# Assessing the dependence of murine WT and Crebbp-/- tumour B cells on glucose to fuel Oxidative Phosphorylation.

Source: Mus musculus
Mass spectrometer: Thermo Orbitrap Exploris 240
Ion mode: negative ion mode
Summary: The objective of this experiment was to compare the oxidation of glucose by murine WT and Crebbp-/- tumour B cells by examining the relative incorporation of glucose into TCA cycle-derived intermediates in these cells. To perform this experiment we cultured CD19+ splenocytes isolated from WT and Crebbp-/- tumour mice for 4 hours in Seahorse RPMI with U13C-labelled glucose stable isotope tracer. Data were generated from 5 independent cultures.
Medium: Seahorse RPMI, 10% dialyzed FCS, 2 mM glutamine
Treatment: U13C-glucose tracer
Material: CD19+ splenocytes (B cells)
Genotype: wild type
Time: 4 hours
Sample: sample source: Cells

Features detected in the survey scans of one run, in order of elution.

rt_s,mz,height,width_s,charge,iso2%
469,320.026,1.2e5,10,1,-
469,329.078,1.2e5,7,-,-
469,567.238,1.2e5,8,1,-
469,291.131,1.1e5,7,-,-
469,345.023,6.5e4,7,-,-
469,475.147,6.4e4,5,-,-
469,357.077,5.0e4,7,-,-
469,183.018,4.8e4,11,-,-
469,423.001,3.9e4,7,-,-
469,329.087,3.6e4,7,-,-
469,125.036,3.4e4,38,-,-
469,328.155,3.3e4,83,-,-
470,265.021,5.2e4,9,-,-
470,538.101,4.9e4,7,-,-
470,540.165,3.7e4,6,-,-
470,226.007,3.4e4,59,-,-
470,502.157,3.3e4,6,-,-
471,299.097,5.3e5,7,1,-
471,510.185,1.2e5,7,-,-
471,315.062,8.1e4,7,-,-
471,467.148,5.8e4,6,-,-
471,167.053,3.9e4,7,-,-
472,321.079,7.0e4,8,-,-
472,277.115,5.8e4,6,-,-
472,337.044,3.7e4,7,-,-
473,314.097,7.3e4,9,-,-
473,557.144,4.3e4,12,-,-
474,342.134,3.7e5,9,1,-
474,113.036,3.5e5,9,-,-
474,285.082,2.7e5,7,-,-
474,132.050,1.7e5,8,-,-
474,153.028,1.7e5,9,-,-
474,187.004,1.2e5,8,-,-
474,342.072,5.9e4,8,-,-
474,553.222,5.8e4,8,-,-
474,307.064,4.8e4,6,-,-
474,496.169,4.7e4,6,-,-
474,300.026,4.4e4,130,-,-
474,251.005,3.6e4,7,-,-
474,331.008,3.6e4,6,-,-
474,258.992,3.4e4,7,-,-
474,336.079,3.4e4,7,-,-
474,301.047,3.4e4,6,-,-
475,320.090,1.8e5,9,-,-
475,351.073,1.8e5,15,1,-
475,300.081,1.3e5,7,-,-
475,195.051,1.1e5,35,-,-
475,193.021,9.1e4,10,-,-
475,306.011,8.4e4,8,1,-
475,226.996,6.8e4,11,-,-
475,364.978,3.5e4,8,-,-
476,346.056,6.1e5,14,1,6
476,382.989,1.1e5,10,-,-
476,95.025,7.3e4,30,-,-
476,341.109,5.9e4,8,-,-
476,368.038,5.1e4,14,-,-
476,322.063,5.1e4,6,-,-
478,406.902,5.4e4,15,-,-
479,310.902,8.6e4,9,-,-
479,292.891,8.5e4,5,-,-
479,366.035,5.3e4,7,-,-
479,545.071,3.3e4,9,-,-
479,662.102,2.2e5,12,1,17
479,667.119,1.7e5,12,1,-
479,208.935,1.5e5,9,-,-
479,235.954,1.1e5,32,-,-
479,210.932,6.5e4,11,-,-
479,370.869,5.7e4,13,-,-
479,286.912,4.9e4,9,-,-
479,540.054,4.0e4,9,-,-
479,672.135,3.9e4,16,-,-
480,306.064,4.8e4,6,-,-
480,312.972,3.6e4,23,-,-
481,350.040,1.6e5,7,-,-
481,321.130,7.9e4,9,-,-
481,411.090,6.8e4,33,-,-
481,561.128,3.8e4,7,-,-
481,372.022,3.8e4,6,-,-
482,273.883,1.4e5,6,-,-
482,311.093,1.3e5,10,-,-
482,344.023,1.2e5,9,-,-
482,350.860,1.2e5,6,-,-
482,406.002,9.5e4,5,-,-
482,152.535,8.3e4,10,-,-
482,324.094,7.8e4,10,-,-
482,196.903,7.7e4,6,-,-
482,366.005,5.6e4,9,-,-
482,274.880,5.2e4,6,-,-
482,410.050,4.9e4,11,-,-
482,488.028,4.6e4,10,-,-
482,216.088,3.3e4,54,-,-
483,272.883,6.2e5,7,-,-
483,195.906,4.3e5,7,-,-
483,117.929,1.9e5,5,-,-
483,192.911,1.5e5,7,-,-
483,846.231,3.8e4,7,-,-
484,321.087,2.2e5,10,1,-
484,539.146,1.9e5,13,1,-
484,613.160,1.5e5,8,1,-
484,635.143,1.4e5,7,1,-
484,99.045,1.0e5,26,-,-
484,307.074,9.9e4,9,-,-
484,272.089,9.4e4,11,-,-
484,513.058,6.2e4,11,-,-
484,657.125,5.6e4,9,-,-
484,344.032,5.0e4,12,-,-
484,121.041,4.5e4,40,-,-
484,76.520,3.9e4,10,-,-
484,341.993,3.3e4,11,-,-
485,517.164,2.8e5,11,1,-
485,173.046,1.2e5,116,-,-
486,475.111,1.9e5,10,-,-
486,304.061,1.4e5,15,-,-
486,491.077,1.3e5,12,-,-
486,708.182,7.5e4,7,-,-
486,519.075,4.2e4,9,-,-
486,395.080,3.9e4,19,-,-
486,404.053,3.3e4,7,-,-
487,74.025,2.0e5,7,-,-
487,497.094,1.8e5,12,1,-
487,305.045,9.4e4,15,-,-
487,169.031,7.7e4,16,-,-
487,146.040,7.0e4,8,-,-
487,453.136,4.4e4,6,-,-
487,364.985,3.8e4,26,-,-
487,201.040,3.5e4,118,-,-
487,342.998,3.4e4,60,-,-
488,188.056,7.7e4,9,-,-
488,590.204,6.0e4,16,-,-
488,192.023,5.6e4,30,-,-
488,265.148,5.1e4,19,-,-
488,461.160,4.6e4,39,-,-
488,401.960,3.8e4,23,-,-
488,105.019,3.5e4,65,-,-
489,320.011,5.6e5,17,-,-
489,102.056,5.3e5,9,1,-
489,165.058,1.0e5,33,-,-
489,423.985,3.7e4,11,-,-
489,266.940,3.6e4,9,-,-
489,515.091,3.5e4,12,-,-
490,146.042,1.4e5,5,-,-
490,147.043,6.9e4,13,-,-
490,186.041,5.3e4,11,-,-
490,717.187,4.3e4,8,-,-
490,172.000,3.9e4,97,-,-
491,165.019,7.0e5,65,1,-
491,103.999,2.9e5,198,-,-
491,327.997,1.4e5,10,-,-
491,149.056,1.2e5,11,-,-
491,250.020,1.0e5,12,-,-
491,542.133,1.0e5,10,-,-
491,528.080,3.8e4,8,-,-
491,322.008,3.7e4,19,-,-
491,337.063,6.8e5,10,1,6
491,331.046,6.4e5,9,1,7
491,102.056,6.4e5,7,1,-
491,147.030,5.8e5,48,-,-
491,526.169,4.2e5,10,1,8
491,353.028,2.7e5,11,1,-
491,104.035,2.2e5,12,1,-
491,500.081,2.0e5,9,1,-
491,293.099,1.6e5,7,-,-
491,478.099,1.6e5,6,1,-
491,110.985,1.4e5,10,-,-
491,568.222,1.3e5,12,1,-
491,522.062,9.8e4,9,1,-
491,204.051,7.4e4,7,-,-
491,689.187,7.1e4,7,-,-
491,321.010,6.3e4,15,-,-
491,322.073,6.3e4,8,-,-
491,695.205,5.9e4,7,-,-
491,175.025,5.3e4,13,-,-
491,172.993,5.0e4,59,-,-
491,539.085,4.6e4,14,-,-
491,326.125,4.3e4,23,-,-
491,188.963,4.2e4,9,-,-
491,733.151,3.9e4,8,-,-
491,243.062,3.9e4,6,-,-
491,317.057,3.9e4,7,-,-
491,379.978,3.8e4,12,-,-
491,186.026,3.8e4,15,-,-
491,515.043,3.7e4,5,-,-
491,76.031,3.5e4,9,-,-
492,74.025,3.5e5,10,-,-
492,548.151,2.2e5,10,1,-
492,331.055,1.6e5,9,1,27
492,359.045,1.3e5,12,1,-
492,484.116,1.2e5,8,1,-
492,506.098,1.0e5,9,1,-
492,266.005,9.8e4,11,-,-
492,711.169,7.9e4,8,-,-
492,280.020,7.8e4,8,-,-
492,261.073,7.6e4,7,-,-
492,390.981,6.3e4,19,-,-
492,425.137,5.0e4,7,-,-
492,737.257,4.7e4,10,-,-
492,669.116,4.6e4,6,-,-
492,564.114,4.0e4,12,-,-
492,516.046,4.0e4,5,-,-
492,497.032,3.9e4,7,-,-
